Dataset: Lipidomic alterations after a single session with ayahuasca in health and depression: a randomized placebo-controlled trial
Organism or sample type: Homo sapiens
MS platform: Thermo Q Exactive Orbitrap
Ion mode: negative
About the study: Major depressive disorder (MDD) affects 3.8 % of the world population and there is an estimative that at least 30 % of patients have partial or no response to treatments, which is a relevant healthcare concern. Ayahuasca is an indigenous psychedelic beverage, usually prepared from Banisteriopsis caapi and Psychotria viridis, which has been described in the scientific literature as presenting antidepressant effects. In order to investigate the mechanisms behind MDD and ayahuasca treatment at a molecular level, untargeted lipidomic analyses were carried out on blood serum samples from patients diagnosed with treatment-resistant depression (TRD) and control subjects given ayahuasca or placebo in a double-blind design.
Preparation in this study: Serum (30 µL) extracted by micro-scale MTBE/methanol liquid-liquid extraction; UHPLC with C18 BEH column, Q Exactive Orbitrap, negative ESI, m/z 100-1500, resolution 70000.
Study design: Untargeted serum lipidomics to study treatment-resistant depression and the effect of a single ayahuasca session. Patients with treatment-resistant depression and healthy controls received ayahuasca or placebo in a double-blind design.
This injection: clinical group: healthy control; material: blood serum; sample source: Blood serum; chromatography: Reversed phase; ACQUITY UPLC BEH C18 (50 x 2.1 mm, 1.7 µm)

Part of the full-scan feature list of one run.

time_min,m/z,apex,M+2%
0.07,125.8999,1.5e5,-
0.07,209.9288,7.8e4,-
0.08,233.0301,8.4e4,-
0.10,213.1130,1.0e5,-
0.10,208.8556,9.5e4,-
0.12,346.9230,1.1e5,-
0.13,579.5351,9.1e4,-
0.13,271.9250,7.5e4,-
0.13,818.5837,7.2e4,-
0.14,297.2797,1.5e5,-
0.14,330.8417,1.2e5,-
0.14,209.0144,1.0e5,-
0.14,300.9526,8.6e4,-
0.14,486.1358,8.5e4,-
0.14,208.0154,7.5e4,-
0.14,202.9966,7.3e4,-
0.15,330.8921,3.6e5,-
0.15,174.9374,2.4e5,-
0.15,504.8570,1.3e5,-
0.15,253.9142,9.0e4,-
0.15,165.0407,8.2e4,-
0.17,499.1490,3.4e5,-
0.17,340.9303,3.1e5,-
0.17,208.9447,2.3e5,-
0.17,191.0197,2.2e5,-
0.17,262.9530,1.4e5,-
0.17,412.8404,1.1e5,-
0.17,309.1730,9.6e4,-
0.17,431.2282,8.2e4,-
0.17,377.0032,7.8e4,-
0.17,163.0612,6.9e4,-
0.18,216.9092,2.3e5,-
0.18,163.0247,2.1e5,-
0.18,418.9076,2.1e5,-
0.18,513.1646,1.9e5,-
0.18,287.1136,9.6e4,-
0.19,125.9000,2.5e5,-
0.19,212.8346,1.7e5,-
0.19,532.8881,9.3e4,-
0.19,275.0776,8.3e4,-
